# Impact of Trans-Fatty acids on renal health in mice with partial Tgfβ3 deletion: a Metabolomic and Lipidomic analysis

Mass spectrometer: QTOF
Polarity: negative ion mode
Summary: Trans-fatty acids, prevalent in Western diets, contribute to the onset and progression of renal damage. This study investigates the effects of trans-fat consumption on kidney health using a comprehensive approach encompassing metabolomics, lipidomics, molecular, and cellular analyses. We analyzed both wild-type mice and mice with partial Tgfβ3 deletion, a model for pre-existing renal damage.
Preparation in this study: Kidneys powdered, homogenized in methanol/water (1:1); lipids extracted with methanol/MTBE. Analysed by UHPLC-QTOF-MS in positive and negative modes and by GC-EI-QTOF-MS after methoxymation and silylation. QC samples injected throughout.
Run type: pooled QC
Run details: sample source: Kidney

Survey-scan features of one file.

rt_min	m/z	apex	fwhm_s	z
15.71	225.006	1.4e3	152	-
15.71	756.413	1.2e3	17	-
15.73	736.528	2.9e3	21	-
15.73	1026.455	1.2e3	28	-
15.73	727.458	1.0e3	24	-
15.75	806.426	2.3e3	20	1
15.75	970.500	2.1e3	34	-
15.75	777.473	2.0e3	16	1
15.75	827.629	1.5e3	67	-
15.75	1047.437	1.3e3	39	-
15.75	145.898	1.1e3	52	-
15.75	882.562	1.0e3	13	-
15.76	751.474	1.6e3	14	1
15.76	1002.525	1.4e3	64	-
15.76	798.539	1.2e3	36	-
15.76	746.383	1.2e3	24	-
15.78	966.563	1.8e3	43	-
15.78	1032.538	1.1e3	27	-
15.80	761.577	3.2e3	14	-
15.80	962.462	1.1e3	20	-
15.81	1000.522	1.8e3	37	-
15.81	798.396	1.1e3	12	-
15.83	795.564	1.4e3	63	-
15.85	241.058	1.6e3	169	-
15.86	990.564	2.2e3	34	-
15.86	1023.441	1.6e3	45	-
15.86	976.521	1.6e3	39	-
15.88	815.600	2.3e3	47	-
15.88	1031.536	1.7e3	39	-
15.88	820.564	1.4e3	49	-
15.88	1001.526	1.2e3	39	-
15.88	978.448	1.1e3	50	-
15.88	896.599	1.1e3	10	-
15.90	900.575	1.7e3	39	-
15.91	1014.708	3.2e3	14	1
15.91	636.557	3.1e3	10	1
15.91	149.907	1.2e3	31	-
15.91	968.558	1.0e3	64	-
15.91	828.626	1.0e3	25	-
15.93	735.474	1.4e3	12	-
15.93	771.567	1.1e3	48	-
15.95	912.565	3.3e3	23	-
15.95	991.565	1.3e3	38	-
15.95	845.452	1.1e3	15	-
15.96	846.456	1.4e3	22	-
15.96	281.984	1.3e3	45	-
15.98	788.535	1.8e3	27	-
15.98	704.554	1.1e3	38	-
15.98	968.487	1.1e3	55	-
16.00	902.113	3.2e3	127	-
16.00	1008.534	1.4e3	82	1
16.00	94.981	1.1e3	43	-
16.01	134.988	3.7e3	113	-
16.01	829.095	1.8e3	215	-
16.05	904.112	2.2e3	107	1
16.05	1007.538	1.5e3	44	-
16.06	221.025	1.2e3	127	-
16.06	819.591	1.2e3	39	-
16.08	899.580	3.7e3	43	-
16.08	703.544	1.8e3	24	-
16.08	830.426	1.5e3	11	-
16.08	858.603	1.2e3	26	-
16.08	340.984	1.1e3	38	-
16.08	1052.517	1.0e3	21	-
16.08	123.005	1.0e3	26	-
16.08	166.994	9.9e2	31	-
16.10	718.538	2.1e3	17	1
16.10	797.532	1.7e3	26	-
16.10	820.398	1.7e3	9	1
16.10	930.646	1.2e3	8	-
16.10	1015.549	1.0e3	47	-
16.11	853.642	3.1e3	26	-
16.11	903.114	2.6e3	117	-
16.11	818.587	2.5e3	34	-
16.11	984.534	1.3e3	58	1
16.11	869.566	1.1e3	12	1
16.11	949.159	9.9e2	36	-
16.13	801.474	1.2e3	9	-
16.15	871.573	2.8e3	15	-
16.16	1042.669	2.1e3	14	-
16.16	431.977	1.7e3	138	-
16.16	974.566	1.3e3	23	-
16.18	1028.057	1.8e3	14	2
16.18	963.141	1.4e3	123	-
16.18	819.535	1.2e3	13	-
16.18	304.913	1.1e3	21	-
16.18	1036.992	1.0e3	127	-
16.20	68.996	1.3e3	35	-
16.21	1043.672	1.4e3	12	-
16.23	739.495	1.5e3	22	1
16.23	751.475	1.1e3	11	-
16.25	163.924	2.3e3	226	-
16.25	763.373	1.8e3	22	-
16.25	786.368	1.2e3	11	-
16.26	796.398	2.1e3	17	1
16.26	165.938	2.0e3	159	-
16.26	243.890	1.2e3	324	-
16.28	764.367	2.8e3	21	-
16.28	758.418	2.7e3	18	1
16.28	871.609	2.3e3	13	1
